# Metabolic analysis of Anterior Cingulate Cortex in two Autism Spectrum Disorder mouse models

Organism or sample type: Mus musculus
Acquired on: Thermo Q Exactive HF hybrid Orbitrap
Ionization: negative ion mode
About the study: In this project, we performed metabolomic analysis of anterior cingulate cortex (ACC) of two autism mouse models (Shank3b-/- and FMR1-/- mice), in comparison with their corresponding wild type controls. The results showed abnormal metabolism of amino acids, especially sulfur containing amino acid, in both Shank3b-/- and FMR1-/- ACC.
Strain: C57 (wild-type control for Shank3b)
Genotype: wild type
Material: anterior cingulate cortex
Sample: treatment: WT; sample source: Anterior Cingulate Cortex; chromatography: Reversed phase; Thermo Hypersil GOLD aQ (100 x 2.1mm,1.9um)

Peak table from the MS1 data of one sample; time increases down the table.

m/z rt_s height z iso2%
638.891 85 2.3e5 - -
388.985 85 2.3e5 - -
436.908 85 2.2e5 - -
486.962 85 2.1e5 - -
458.968 85 2.1e5 - -
584.940 85 2.0e5 - -
481.984 85 2.0e5 - -
736.869 85 1.9e5 - -
360.990 85 1.7e5 - -
616.887 85 1.6e5 - -
588.893 85 1.6e5 - -
698.891 85 1.5e5 - -
325.018 85 1.5e5 - -
483.942 85 1.5e5 - -
556.945 85 1.5e5 - -
752.843 85 1.4e5 - -
480.986 85 1.4e5 - -
626.886 85 1.4e5 - -
656.863 85 1.1e5 - -
514.893 85 1.1e5 - -
677.939 85 1.1e5 - -
578.964 85 1.0e5 - -
482.944 85 1.0e5 - -
529.906 86 9.1e5 1 27
399.980 86 5.3e5 - -
528.908 86 5.2e5 - -
496.960 86 5.0e5 - -
490.916 86 4.8e5 - -
416.953 86 4.2e5 1 17
474.942 86 4.1e5 - -
595.936 86 3.8e5 1 -
398.983 86 3.5e5 - -
408.912 86 3.2e5 - -
278.987 86 2.9e5 - -
499.917 86 2.7e5 - -
556.887 86 2.3e5 - -
330.880 86 2.2e5 - -
572.919 86 2.0e5 - -
670.839 86 2.0e5 - -
506.890 86 1.9e5 - -
572.861 86 1.8e5 - -
709.888 86 1.8e5 1 -
515.891 86 1.8e5 1 -
156.983 86 1.8e5 - -
693.914 86 1.6e5 1 -
579.962 86 1.6e5 - -
494.887 86 1.4e5 - -
233.011 86 1.3e5 - -
428.858 86 1.2e5 - -
510.861 86 1.2e5 - -
432.843 86 1.1e5 - -
378.923 86 1.1e5 - -
768.816 86 1.1e5 - -
410.910 86 1.1e5 - -
360.933 86 1.1e5 - -
476.900 86 1.0e5 - -
512.934 87 9.1e5 - -
294.961 87 4.6e5 - -
611.910 87 3.8e5 1 32
243.076 87 3.3e5 - -
610.912 87 3.2e5 - -
310.935 87 3.0e5 - -
594.937 87 2.6e5 - -
401.939 87 2.0e5 - -
627.884 87 1.7e5 - -
498.919 87 1.4e5 - -
628.883 87 1.2e5 - -
214.906 87 1.1e5 - -
156.984 87 1.1e5 - -
414.957 88 8.7e5 - -
334.948 88 5.4e5 1 -
156.958 88 2.4e5 - -
417.913 88 2.2e5 - -
376.907 88 1.5e5 - -
394.936 88 1.5e5 - -
294.904 88 1.3e5 - -
458.910 88 1.0e5 - -
316.980 89 1.0e6 - -
430.931 89 6.5e5 - -
271.001 89 4.3e5 - -
318.974 89 3.5e5 - -
278.929 89 1.7e5 - -
292.034 89 1.2e5 - -
500.916 89 1.1e5 - -
400.978 90 1.2e5 - -
302.964 90 1.2e5 - -
303.962 91 2.0e5 - -
319.935 91 1.8e5 - -
318.938 91 1.7e5 - -
400.941 91 1.4e5 - -
141.048 91 2.7e5 - -
235.905 92 1.5e5 - -
608.889 92 1.3e5 - -
467.895 92 1.5e5 - -
234.912 92 1.4e5 - -
591.917 92 1.3e5 - -
131.945 92 1.1e5 - -
130.945 93 9.4e5 - -
100.934 93 3.3e5 - -
113.927 93 2.0e5 - -
270.004 93 1.8e5 - -
116.921 93 5.0e5 - -
193.023 93 2.2e5 - -
483.118 93 1.6e5 - -
592.915 93 1.0e5 - -
451.091 94 2.8e5 1 -
419.065 94 2.5e5 - -
607.891 94 1.4e5 - -
510.911 94 1.1e5 - -
508.916 94 1.1e5 - -
322.059 95 1.6e5 - -
235.042 95 1.6e5 - -
235.912 96 2.3e5 - -
117.920 97 1.3e5 - -
116.905 98 1.3e5 - -
212.911 99 1.0e5 - -
509.914 99 1.3e5 - -
287.981 99 1.2e5 - -
230.047 100 3.2e5 - -
215.010 100 5.5e5 - -
246.021 100 2.8e5 1 -
234.914 101 1.3e5 - -
173.105 101 9.2e5 - -
236.036 103 2.3e5 1 -
290.044 103 1.4e5 - -
150.040 103 1.4e5 - -
324.006 103 3.0e5 - -
124.041 103 2.7e5 - -
236.040 104 2.7e5 - -
116.922 104 3.6e5 - -
264.983 104 1.7e5 - -
116.932 104 2.2e5 - -
210.008 104 2.1e5 - -
235.912 104 2.1e5 - -
213.909 104 1.9e5 - -
149.047 104 1.7e5 - -
235.039 105 1.5e5 - -
263.985 105 1.1e5 - -
325.004 105 7.4e5 - -
346.056 105 4.3e5 - -
234.962 105 1.2e5 - -
326.001 106 1.2e5 1 -
236.043 106 2.1e5 - -
116.906 106 2.1e5 - -
234.910 106 1.7e5 - -
236.040 107 2.8e5 - -
116.951 107 2.1e5 - -
235.042 107 1.7e5 - -
235.906 108 2.4e5 - -
235.986 109 1.8e5 - -
234.990 109 1.4e5 - -
116.933 109 1.2e5 - -
378.098 109 1.1e5 - -
222.135 109 4.8e5 - -
235.911 109 2.7e5 - -
235.988 109 2.1e5 - -
116.952 110 2.1e5 - -
235.963 110 1.0e5 - -
135.059 111 1.6e5 - -
236.035 112 1.2e5 - -
116.934 112 1.2e5 - -
242.079 114 6.5e5 1 -
469.102 114 2.1e5 - -
101.061 115 5.3e5 - -
163.040 115 1.9e5 - -
262.070 115 1.3e5 - -
135.002 115 4.9e5 - -
235.906 115 2.3e5 - -
236.037 115 2.2e5 - -
234.908 115 1.4e5 - -
358.024 116 1.1e5 - -
296.008 116 1.2e5 - -
357.027 117 5.6e5 - -
119.051 117 4.5e5 1 -
217.035 117 2.6e5 - -
151.060 117 2.1e5 - -
223.949 117 1.6e5 - -
356.029 117 3.1e5 - -
235.988 117 1.9e5 - -
181.070 117 6.9e5 - -
428.930 118 2.5e5 - -
433.045 118 1.7e5 1 -
309.026 118 1.2e5 - -
217.022 118 1.2e5 - -
235.960 118 2.6e5 - -
235.909 118 2.5e5 - -
388.009 118 1.2e5 - -
488.952 118 1.1e5 - -
207.980 119 2.5e5 - -
312.988 119 1.8e5 - -
309.047 119 1.2e5 - -
232.963 119 1.1e5 - -
297.006 119 1.0e5 - -
328.983 119 2.9e5 1 -
151.019 119 1.2e5 - -
208.978 119 1.0e5 - -
293.052 119 2.1e5 - -
152.030 119 9.2e5 - -
333.974 119 1.7e5 - -
387.011 119 1.3e5 - -
